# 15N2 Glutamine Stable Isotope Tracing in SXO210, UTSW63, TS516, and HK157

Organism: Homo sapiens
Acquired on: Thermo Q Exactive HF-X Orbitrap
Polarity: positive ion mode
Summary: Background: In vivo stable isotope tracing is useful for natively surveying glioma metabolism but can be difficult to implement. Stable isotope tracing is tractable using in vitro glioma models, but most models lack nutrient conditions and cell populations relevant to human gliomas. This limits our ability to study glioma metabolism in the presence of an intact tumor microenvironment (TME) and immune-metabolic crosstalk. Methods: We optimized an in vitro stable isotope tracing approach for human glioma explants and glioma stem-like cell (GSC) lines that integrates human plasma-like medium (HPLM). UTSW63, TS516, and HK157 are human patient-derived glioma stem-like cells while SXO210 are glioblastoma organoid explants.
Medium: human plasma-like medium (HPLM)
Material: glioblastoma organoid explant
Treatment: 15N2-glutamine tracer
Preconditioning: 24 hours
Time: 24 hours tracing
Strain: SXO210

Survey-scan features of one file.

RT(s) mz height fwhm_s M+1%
73 414.367 7.0e5 7 -
73 192.174 6.4e5 10 -
73 372.346 6.4e5 11 -
73 133.064 6.3e5 14 -
73 764.557 5.6e5 7 -
73 191.143 5.5e5 12 -
73 598.487 4.9e5 9 -
73 816.587 4.7e5 8 -
73 822.634 4.5e5 14 70
73 660.486 4.3e5 10 -
73 309.226 4.2e5 9 -
73 804.550 4.1e5 11 -
73 718.535 3.6e5 12 -
73 483.366 3.3e5 23 -
73 720.552 3.2e5 16 -
73 814.629 3.1e5 11 -
73 300.468 2.5e5 22 -
73 796.583 2.4e5 15 -
74 225.279 7.5e5 11 -
74 728.556 6.6e5 14 -
74 164.143 6.5e5 11 -
74 454.460 6.2e5 15 -
74 192.138 5.9e5 14 -
74 790.621 5.9e5 12 -
74 730.570 5.8e5 19 41
74 754.535 5.4e5 11 -
74 416.247 5.0e5 6 -
74 386.336 5.0e5 14 -
74 74.060 4.9e5 15 -
74 302.268 4.7e5 9 -
74 622.399 4.1e5 10 -
74 311.184 4.1e5 11 -
74 643.378 4.0e5 16 -
74 175.148 3.8e5 14 -
74 214.179 3.6e5 6 -
74 203.146 3.5e5 12 -
74 535.397 3.5e5 10 -
75 429.189 7.1e5 11 -
75 834.598 6.7e5 12 56
75 774.599 6.0e5 12 48
75 458.309 5.8e5 17 -
75 446.294 5.1e5 10 -
75 704.520 5.0e5 15 68
75 447.199 5.0e5 15 -
75 586.376 4.7e5 16 -
75 250.177 4.4e5 16 -
75 372.222 3.9e5 8 -
75 414.283 3.8e5 19 -
75 242.174 3.7e5 16 -
75 328.196 3.7e5 11 -
75 165.112 3.6e5 13 -
75 431.205 3.5e5 10 -
75 402.269 3.2e5 12 -
75 745.556 2.6e5 10 -
75 770.508 2.6e5 12 -
76 426.429 7.5e5 15 -
76 200.164 5.6e5 17 -
76 534.347 5.4e5 16 -
76 412.413 5.4e5 16 -
76 490.320 5.3e5 9 -
76 533.339 5.0e5 16 -
76 346.221 4.6e5 14 -
76 267.158 4.2e5 14 -
76 772.583 3.7e5 10 -
76 792.552 3.2e5 7 -
76 230.211 2.8e5 11 -
76 247.086 2.6e5 10 -
77 288.289 5.4e5 18 -
77 273.167 5.4e5 14 -
77 511.325 5.4e5 12 -
77 434.273 3.3e5 14 -
77 358.242 2.7e5 13 -
77 740.461 2.5e5 13 -
77 416.227 2.4e5 14 -
77 83.049 2.3e5 19 -
77 472.273 2.1e5 16 -
77 336.200 1.7e5 19 -
78 742.573 6.6e5 16 52
78 299.160 5.6e5 22 -
78 84.508 5.0e5 8 -
78 328.320 5.0e5 17 -
78 489.312 4.9e5 16 -
78 813.617 4.0e5 18 -
78 163.115 3.9e5 7 -
78 744.552 3.9e5 14 -
78 281.040 3.5e5 14 -
78 195.122 2.1e5 9 -
78 279.093 2.0e5 7 -
80 467.300 4.5e5 10 56
80 179.127 4.2e5 14 -
80 293.692 3.6e5 14 -
80 577.365 3.0e5 19 -
80 136.112 2.8e5 5 -
80 358.367 2.6e5 9 -
80 109.065 2.4e5 18 -
80 423.775 2.4e5 9 -
80 555.853 2.1e5 13 -
81 688.497 6.8e5 15 49
81 196.154 4.2e5 8 -
81 769.556 3.9e5 14 -
81 342.336 3.7e5 13 -
81 674.482 3.6e5 15 -
81 660.466 3.1e5 20 -
81 297.035 2.5e5 13 -
81 108.080 2.4e5 14 -
81 183.101 2.4e5 17 -
81 166.122 2.3e5 9 -
81 433.330 1.6e5 6 -
82 696.435 5.7e5 11 -
82 193.143 5.2e5 11 -
82 225.281 5.0e5 10 -
82 401.260 4.4e5 14 51
82 379.248 4.4e5 14 -
82 233.185 4.2e5 13 -
82 179.127 4.1e5 11 -
82 445.287 3.7e5 10 -
82 599.377 3.0e5 9 -
82 340.211 2.8e5 20 -
82 314.341 2.7e5 14 -
82 262.200 2.5e5 18 -
82 459.278 2.5e5 16 -
83 362.758 4.9e5 10 -
83 215.124 4.4e5 9 -
83 441.207 3.5e5 15 -
83 253.045 3.3e5 10 -
83 337.273 2.9e5 16 -
83 210.169 2.8e5 10 -
83 85.065 1.4e5 9 -
84 652.409 6.5e5 15 31
84 436.252 6.1e5 10 -
84 423.273 4.0e5 13 -
84 286.310 2.7e5 13 -
84 182.138 2.3e5 7 -
84 330.299 2.0e5 16 -
84 502.372 1.9e5 22 -
85 813.682 7.6e5 18 50
85 491.342 5.6e5 17 -
85 346.330 3.0e5 18 -
85 358.206 2.5e5 13 -
86 412.765 2.5e5 10 -
86 318.299 2.2e5 11 -
86 178.097 2.0e5 9 -
86 126.102 2.0e5 6 -
86 194.117 1.2e5 21 -
88 172.133 6.5e5 20 -
88 415.252 4.3e5 15 -
88 283.056 3.4e5 13 -
88 787.667 2.8e5 11 -
88 503.304 2.5e5 14 -
88 811.666 2.4e5 16 -
88 94.065 2.0e5 18 -
88 212.100 1.9e5 13 -
88 437.234 1.6e5 6 -
89 264.231 7.4e5 18 -
89 290.268 4.0e5 15 -
89 717.588 3.9e5 17 -
89 815.695 3.4e5 17 -
89 198.148 2.9e5 19 -
89 904.589 2.8e5 23 78
89 431.382 2.8e5 31 -
89 409.182 2.4e5 13 -
89 625.517 2.3e5 15 -
89 258.169 2.1e5 22 -
89 653.548 1.7e5 7 -
89 753.585 1.1e5 16 -
90 629.548 7.2e5 16 51
90 729.588 5.6e5 23 36
90 577.517 4.9e5 15 51
90 446.237 4.0e5 17 -
90 887.562 3.2e5 14 -
90 837.545 2.3e5 17 -
90 538.162 2.1e5 7 -
90 452.371 1.7e5 13 -
91 258.278 7.3e5 15 -
91 603.532 6.3e5 22 50
91 116.070 5.1e5 13 -
91 605.548 4.6e5 24 -
91 689.557 4.0e5 16 40
91 814.556 2.7e5 26 -
91 393.208 2.2e5 8 -
91 136.021 2.0e5 36 -
91 575.501 1.9e5 13 -
91 424.361 1.8e5 14 -
91 579.533 1.3e5 11 -
91 590.424 1.2e5 19 -
92 305.156 7.5e5 11 -
92 349.182 4.0e5 9 -
92 365.156 3.2e5 14 -
92 83.061 3.0e5 10 -
92 599.501 2.3e5 19 -
92 840.571 2.2e5 27 -
92 601.517 1.9e5 21 -
92 352.305 1.7e5 17 -
92 421.231 1.6e5 11 -
92 632.435 1.5e5 9 -
92 628.381 1.4e5 10 -
92 213.094 1.3e5 29 -
93 429.374 5.4e5 7 -
93 321.130 3.7e5 13 -
93 791.559 3.3e5 17 -
